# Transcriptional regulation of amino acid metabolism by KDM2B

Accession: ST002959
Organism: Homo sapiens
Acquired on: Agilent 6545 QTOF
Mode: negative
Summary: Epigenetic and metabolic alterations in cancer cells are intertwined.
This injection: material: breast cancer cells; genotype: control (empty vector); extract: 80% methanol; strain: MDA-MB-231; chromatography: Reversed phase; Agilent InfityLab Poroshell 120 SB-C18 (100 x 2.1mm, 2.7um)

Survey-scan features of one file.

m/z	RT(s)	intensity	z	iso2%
271.0477	210	5.8e4	-	-
113.9875	210	5.5e4	-	-
203.9358	210	4.2e4	-	-
479.0925	211	1.6e5	1	7
193.8146	211	8.6e4	-	-
125.8718	211	3.7e4	-	-
576.9101	211	5.1e4	-	-
249.0548	212	1.3e5	1	-
365.1358	212	4.9e4	1	-
164.0239	212	3.7e4	-	-
292.1309	212	1.4e5	1	-
157.8620	212	4.0e4	-	-
625.1595	212	3.9e4	1	10
507.1395	213	2.3e5	1	3
571.1312	213	5.5e4	1	-
405.1087	213	5.2e4	-	-
349.0271	213	5.2e4	-	-
316.1513	215	3.7e4	1	-
381.1305	215	6.3e4	1	-
149.9633	215	5.6e4	-	-
217.8648	215	4.2e4	-	-
665.1555	215	3.7e4	1	-
215.8678	216	6.8e4	-	-
267.8559	216	4.9e4	-	-
222.8519	216	3.6e4	-	-
205.8391	216	1.6e5	-	-
265.1194	216	1.1e5	1	-
193.0155	216	6.6e4	-	-
230.5295	217	1.1e5	-	-
399.1998	217	5.7e4	1	-
283.0685	217	1.1e5	-	-
187.0602	217	7.5e4	-	-
235.9260	218	3.3e5	-	-
198.9357	218	1.4e5	-	-
306.0585	218	8.9e4	1	-
378.0981	219	3.3e5	1	4
180.8987	219	1.1e5	-	-
330.1308	219	8.8e4	1	-
479.1449	219	7.0e4	1	-
182.8958	219	4.4e4	-	-
